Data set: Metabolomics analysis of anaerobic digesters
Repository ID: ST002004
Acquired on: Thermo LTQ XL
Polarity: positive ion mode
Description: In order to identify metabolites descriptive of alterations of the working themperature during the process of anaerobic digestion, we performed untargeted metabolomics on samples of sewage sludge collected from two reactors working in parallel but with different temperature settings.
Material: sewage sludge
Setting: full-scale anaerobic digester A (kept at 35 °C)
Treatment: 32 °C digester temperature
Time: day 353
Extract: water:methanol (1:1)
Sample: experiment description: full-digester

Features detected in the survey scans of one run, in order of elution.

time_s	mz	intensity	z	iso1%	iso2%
881	101.071	3.6e4	-	-	-
881	458.347	2.2e4	-	-	-
881	259.060	1.5e4	-	-	-
881	139.986	1.3e4	-	-	-
881	356.940	1.1e4	-	-	-
881	213.934	1.0e4	-	-	-
881	130.058	8.0e3	-	-	-
881	372.347	7.9e3	-	-	-
882	217.049	5.6e4	-	-	-
882	237.979	3.1e4	-	-	-
882	90.526	2.3e4	-	-	-
882	320.978	1.8e4	-	-	-
882	572.942	1.8e4	-	-	-
882	166.113	1.7e4	-	-	-
882	151.096	1.4e4	-	-	-
882	218.029	9.9e3	-	-	-
882	203.032	9.6e3	-	-	-
883	298.994	3.3e4	-	-	-
883	223.010	1.5e4	-	-	-
883	391.224	1.2e4	-	-	-
883	260.957	1.2e4	-	-	-
884	241.528	1.9e4	-	-	-
884	301.984	1.5e4	-	-	-
884	181.031	1.1e4	-	-	-
884	98.965	1.0e4	-	-	-
884	98.975	4.7e4	-	-	-
884	262.042	2.2e4	-	-	-
884	268.097	2.1e4	-	-	-
884	257.967	1.8e4	-	-	-
884	191.022	1.6e4	-	-	-
884	200.035	1.2e4	-	-	-
884	157.999	1.2e4	-	-	-
884	194.596	9.2e3	-	-	-
885	414.953	7.7e4	-	-	-
885	164.119	1.8e4	-	-	-
885	166.114	1.4e4	-	-	-
885	158.993	1.3e4	-	-	-
885	339.971	1.2e4	-	-	-
885	168.122	1.1e4	-	-	-
886	82.026	1.1e4	-	-	-
887	219.037	3.3e4	-	-	-
887	228.493	1.7e4	-	-	-
888	142.034	9.8e3	-	-	-
889	139.992	1.9e4	-	-	-
889	208.557	1.5e4	-	-	-
889	107.031	1.3e4	-	-	-
890	287.116	6.8e4	-	-	-
890	98.975	4.1e4	-	-	-
891	200.018	6.0e4	-	-	-
891	197.955	1.6e4	-	-	-
891	163.132	1.3e4	-	-	-
891	64.017	8.7e3	-	-	-
891	172.908	8.1e3	-	-	-
892	165.109	2.6e5	-	-	-
892	260.044	1.7e5	-	-	-
892	316.001	6.7e4	-	-	-
892	98.974	2.7e4	-	-	-
892	81.520	2.5e4	-	-	-
892	256.946	2.2e4	-	-	-
892	147.112	1.6e4	-	-	-
892	512.930	1.6e4	-	-	-
892	102.033	1.6e4	-	-	-
892	200.063	1.3e4	-	-	-
892	326.067	1.1e4	-	-	-
892	464.306	1.0e4	-	-	-
892	124.086	8.9e3	-	-	-
892	228.001	8.5e3	-	-	-
892	354.941	1.0e5	-	-	-
892	105.042	2.3e4	-	-	-
892	199.982	1.2e4	-	-	-
893	204.015	7.5e4	-	-	-
893	200.035	1.4e4	-	-	-
893	339.970	1.1e4	-	-	-
893	256.957	9.1e3	-	-	-
894	164.140	1.6e4	-	-	-
894	185.021	1.4e4	-	-	-
894	146.099	1.2e4	-	-	-
894	164.122	1.1e4	-	-	-
894	218.974	1.1e4	-	-	-
894	375.250	1.1e4	-	-	-
894	314.923	8.9e3	-	-	-
895	200.031	2.1e4	-	-	-
895	197.960	1.5e4	-	-	-
895	139.993	1.0e4	-	-	-
896	200.019	4.3e4	-	-	-
896	164.080	1.6e4	-	-	-
896	391.284	1.1e4	-	-	-
896	279.038	9.5e3	-	-	-
897	358.012	2.6e4	-	-	-
897	153.090	1.1e4	-	-	-
897	268.103	9.2e3	-	-	-
898	123.091	4.0e5	-	-	-
898	180.978	3.0e5	-	-	-
898	474.974	3.5e4	-	-	-
899	330.897	1.4e4	-	-	-
899	356.939	1.4e4	-	-	-
899	65.019	1.4e4	-	-	-
899	411.322	1.0e4	-	-	-
900	200.027	4.8e4	-	-	-
900	198.950	2.3e4	-	-	-
900	261.047	1.5e4	-	-	-
900	420.280	1.1e4	-	-	-
900	277.105	9.5e3	-	-	-
900	131.162	8.1e3	-	-	-
900	81.987	3.6e4	-	-	-
900	201.020	1.5e4	-	-	-
900	180.987	1.4e4	-	-	-
900	165.013	1.3e4	-	-	-
900	157.998	1.1e4	-	-	-
900	200.037	9.6e3	-	-	-
901	59.061	3.2e4	-	-	-
901	158.987	2.5e4	-	-	-
901	256.951	2.3e4	-	-	-
901	325.072	1.3e4	-	-	-
901	239.106	1.2e4	-	-	-
901	196.954	1.0e4	-	-	-
901	83.060	9.3e3	-	-	-
901	273.947	8.6e3	-	-	-
902	158.985	2.9e4	-	-	-
902	360.958	8.8e3	-	-	-
903	268.097	2.4e4	-	-	-
903	82.026	1.0e4	-	-	-
903	222.026	1.0e4	-	-	-
904	123.091	3.9e5	-	-	-
904	256.973	9.4e4	-	-	-
904	524.306	1.2e4	-	-	-
904	274.274	9.1e3	-	-	-
906	307.488	2.3e4	-	-	-
906	159.999	1.9e4	-	-	-
906	96.921	1.7e4	-	-	-
906	256.939	1.5e4	-	-	-
906	168.122	1.1e4	-	-	-
906	193.143	1.0e4	-	-	-
907	202.028	1.8e4	-	-	-
907	146.980	1.8e4	-	-	-
907	325.072	1.5e4	-	-	-
907	66.149	1.3e4	-	-	-
907	324.060	9.6e3	-	-	-
907	151.096	1.6e4	-	-	-
907	166.114	1.3e4	-	-	-
907	232.929	1.2e4	-	-	-
907	181.981	1.1e4	-	-	-
907	59.047	8.4e3	-	-	-
908	98.975	3.9e4	-	-	-
909	192.141	5.4e4	-	-	-
909	112.895	1.6e4	-	-	-
909	165.965	1.2e4	-	-	-
909	512.929	9.5e3	-	-	-
911	81.987	6.0e4	-	-	-
911	139.991	1.6e4	-	-	-
911	196.954	1.2e4	-	-	-
911	202.969	1.1e4	-	-	-
911	100.112	9.3e3	-	-	-
912	158.012	3.1e5	-	-	-
912	185.021	8.2e3	-	-	-
913	143.994	1.2e4	-	-	-
913	208.557	1.1e4	-	-	-
913	155.154	9.9e3	-	-	-
913	83.060	9.3e3	-	-	-
913	162.989	8.3e3	-	-	-
914	200.018	4.5e4	-	-	-
914	117.113	2.0e4	-	-	-
914	268.097	1.8e4	-	-	-
914	199.001	1.2e4	-	-	-
914	193.144	1.2e4	-	-	-
914	391.224	1.0e4	-	-	-
915	223.010	1.3e4	-	-	-
915	197.960	1.1e4	-	-	-
915	218.974	1.1e4	-	-	-
915	303.068	1.0e4	-	-	-
915	480.279	9.9e3	-	-	-
915	199.180	9.8e3	-	-	-
915	140.004	8.8e3	-	-	-
915	287.116	5.9e4	-	-	-
915	255.989	2.7e4	-	-	-
915	567.328	1.7e4	-	-	-
915	192.052	9.8e3	-	-	-
915	158.981	9.3e3	-	-	-
916	294.929	4.6e4	-	-	-
916	98.975	3.6e4	-	-	-
916	288.115	1.3e4	-	-	-
916	222.026	1.2e4	-	-	-
916	98.965	8.9e3	-	-	-
917	105.042	3.2e4	-	-	-
917	158.984	2.8e4	-	-	-
918	455.347	1.7e4	-	-	-
918	339.971	9.4e3	-	-	-
919	200.028	3.6e4	-	-	-
919	212.086	1.1e4	-	-	-
919	131.117	8.0e3	-	-	-
919	305.157	8.0e3	-	-	-
920	166.113	1.7e4	-	-	-
920	411.321	9.4e3	-	-	-
921	98.975	2.8e4	-	-	-
921	200.014	2.1e4	-	-	-
921	524.305	1.3e4	-	-	-
921	257.976	9.8e3	-	-	-
921	122.964	8.7e3	-	-	-
921	158.001	7.8e3	-	-	-
922	325.072	1.7e4	-	-	-
922	164.120	1.2e4	-	-	-
922	166.113	1.1e4	-	-	-
922	330.897	1.0e4	-	-	-
922	219.006	8.9e3	-	-	-
923	204.141	1.4e4	-	-	-
923	420.970	1.2e4	-	-	-
923	82.026	1.1e4	-	-	-
923	356.939	1.0e4	-	-	-
923	256.956	8.8e3	-	-	-
923	228.493	8.4e3	-	-	-
923	158.012	3.0e5	-	-	-
923	104.992	5.1e4	-	-	-
923	96.921	1.7e4	-	-	-
923	218.943	9.1e3	-	-	-
924	193.143	9.8e3	-	-	-
924	358.367	8.2e3	-	-	-
925	242.284	5.7e4	-	-	-
925	164.114	3.8e4	-	-	-
925	98.975	3.2e4	-	-	-
925	280.953	1.1e4	-	-	-
925	98.964	8.0e3	-	-	-
926	146.094	1.7e4	-	-	-
926	546.399	1.5e4	-	-	-
926	391.284	1.4e4	-	-	-
926	303.068	9.0e3	-	-	-
926	268.103	8.0e3	-	-	-
927	150.094	1.1e4	-	-	-
928	287.116	7.7e4	-	-	-
928	104.106	2.3e4	-	-	-
928	118.086	2.2e4	-	-	-
928	217.104	8.0e3	-	-	-
928	242.002	7.8e3	-	-	-
929	201.072	9.1e3	-	-	-
930	90.525	1.2e4	-	-	-
931	158.985	2.0e4	-	-	-
931	243.287	9.2e3	-	-	-
931	80.993	1.7e4	-	-	-
932	274.274	1.1e4	-	-	-
933	201.019	1.1e4	-	-	-
933	282.013	1.0e4	-	-	-
934	98.975	3.0e4	-	-	-
934	217.104	1.2e4	-	-	-
934	164.097	1.0e4	-	-	-
934	180.987	9.3e3	-	-	-
935	105.042	2.3e4	-	-	-
935	325.072	1.8e4	-	-	-
935	200.014	1.4e4	-	-	-
935	72.879	1.1e4	-	-	-
936	158.984	1.8e4	-	-	-
936	139.989	1.7e4	-	-	-
936	114.091	1.5e4	-	-	-
936	257.968	1.1e4	-	-	-
936	165.013	1.1e4	-	-	-
937	168.122	1.2e4	-	-	-
937	61.047	1.2e4	-	-	-
937	60.057	7.7e3	-	-	-
938	523.301	3.6e4	-	-	-
938	435.250	2.8e4	-	-	-
938	198.950	1.8e4	-	-	-
938	191.022	1.5e4	-	-	-
938	90.525	1.2e4	-	-	-
938	464.305	1.1e4	-	-	-
938	546.399	9.9e3	-	-	-
939	256.951	1.3e4	-	-	-
939	158.986	2.7e4	-	-	-
939	104.107	1.8e4	-	-	-
939	356.472	1.1e4	-	-	-
939	256.945	1.0e4	-	-	-
939	261.130	9.3e3	-	-	-
940	200.029	2.6e4	-	-	-
940	455.347	1.8e4	-	-	-
940	242.087	1.3e4	-	-	-
940	164.079	1.3e4	-	-	-
940	131.162	1.2e4	-	-	-
940	185.021	1.1e4	-	-	-
940	208.990	8.0e3	-	-	-
941	124.087	1.1e4	-	-	-
942	158.012	2.5e5	-	-	-
942	112.895	1.8e4	-	-	-
942	81.520	1.1e4	-	-	-
942	83.060	9.4e3	-	-	-
942	98.965	8.0e3	-	-	-
944	222.026	8.8e3	-	-	-
945	164.103	2.2e4	-	-	-
945	436.944	1.4e4	-	-	-
945	207.159	8.8e3	-	-	-
946	77.071	2.7e4	-	-	-
946	256.951	2.4e4	-	-	-
946	326.066	1.7e4	-	-	-
946	139.991	1.4e4	-	-	-
946	243.287	1.2e4	-	-	-
946	480.279	1.1e4	-	-	-
946	60.057	1.0e4	-	-	-
946	420.280	1.0e4	-	-	-
946	167.110	9.6e3	-	-	-
946	330.897	8.8e3	-	-	-
947	88.075	1.0e5	-	-	-
947	164.140	1.3e4	-	-	-
947	163.132	1.0e4	-	-	-
947	391.224	8.0e3	-	-	-
947	268.103	1.0e4	-	-	-
947	232.929	9.9e3	-	-	-
948	198.950	2.0e4	-	-	-
948	165.050	1.1e4	-	-	-
949	104.992	4.3e4	-	-	-
949	165.013	1.0e4	-	-	-
949	257.967	9.6e3	-	-	-
949	288.117	8.4e3	-	-	-
950	217.104	8.8e3	-	-	-
951	200.014	1.2e4	-	-	-
952	101.071	4.9e4	-	-	-
952	117.113	1.9e4	-	-	-
952	286.108	1.2e4	-	-	-
952	194.598	1.1e4	-	-	-
952	146.095	9.7e3	-	-	-
953	165.109	1.8e5	-	-	-
953	277.477	1.2e4	-	-	-
954	157.999	1.3e4	-	-	-
954	109.076	1.1e4	-	-	-
954	81.520	1.0e4	-	-	-
954	508.331	8.5e3	-	-	-
954	218.974	8.4e3	-	-	-
954	459.350	7.6e3	-	-	-
954	479.276	4.0e4	-	-	-
954	158.985	2.6e4	-	-	-
954	268.097	2.1e4	-	-	-
954	256.952	1.7e4	-	-	-
954	325.072	1.5e4	-	-	-
954	241.528	1.2e4	-	-	-
954	223.010	1.1e4	-	-	-
954	356.472	1.0e4	-	-	-
954	181.979	9.6e3	-	-	-
954	512.929	8.4e3	-	-	-
954	242.003	7.7e3	-	-	-
955	98.975	3.1e4	-	-	-
955	213.934	1.4e4	-	-	-
955	546.399	1.1e4	-	-	-
955	411.321	1.0e4	-	-	-
955	524.304	8.9e3	-	-	-
957	165.109	1.6e5	-	-	-
957	104.992	3.8e4	-	-	-
957	59.062	8.1e3	-	-	-
958	164.117	1.7e4	-	-	-
958	80.993	1.0e4	-	-	-
958	143.994	8.6e3	-	-	-
958	258.971	8.5e3	-	-	-
959	98.975	2.7e4	-	-	-
959	255.989	1.7e4	-	-	-
959	277.104	8.1e3	-	-	-
959	131.162	7.5e3	-	-	-
960	96.921	1.8e4	-	-	-
960	256.947	1.4e4	-	-	-
960	165.116	1.2e4	-	-	-
960	267.171	8.6e3	-	-	-
961	436.944	1.3e4	-	-	-
961	124.086	1.2e4	-	-	-
961	309.098	8.5e3	-	-	-
961	107.055	7.8e3	-	-	-
962	213.934	1.4e4	-	-	-
962	321.131	7.6e3	-	-	-
963	330.897	9.2e3	-	-	-
963	176.139	3.2e4	-	-	-
963	146.093	2.1e4	-	-	-
963	96.921	1.8e4	-	-	-
963	503.376	1.1e4	-	-	-
963	225.002	1.0e4	-	-	-
963	282.013	8.7e3	-	-	-
964	391.284	1.7e4	-	-	-
964	325.073	1.5e4	-	-	-
964	150.094	8.8e3	-	-	-
965	80.993	1.6e4	-	-	-
966	139.991	8.3e3	-	-	-
967	287.116	6.6e4	1	14	-
967	144.981	3.3e4	-	-	-
969	74.096	1.3e5	-	-	-
969	164.106	3.9e4	-	-	-
969	435.252	2.2e4	-	-	-
969	256.953	1.1e4	-	-	-
969	200.032	1.1e4	-	-	-
969	114.892	9.1e3	-	-	-
969	391.224	8.3e3	-	-	-
970	138.938	2.3e4	-	-	-
970	183.047	1.2e4	-	-	-
970	155.154	1.0e4	-	-	-
970	420.970	7.7e3	-	-	-
971	200.042	1.7e4	-	-	-
971	241.528	1.1e4	-	-	-
971	109.076	9.3e3	-	-	-
971	320.978	7.9e3	-	-	-
971	81.520	7.7e3	-	-	-
971	98.975	2.5e4	-	-	-
971	153.090	1.5e4	-	-	-
971	59.061	1.4e4	-	-	-
971	306.263	9.5e3	-	-	-
971	191.022	8.6e3	-	-	-
972	325.073	1.5e4	-	-	-
972	200.014	1.1e4	-	-	-
972	222.026	8.0e3	-	-	-
973	356.472	1.6e4	-	-	-
973	82.026	1.2e4	-	-	-
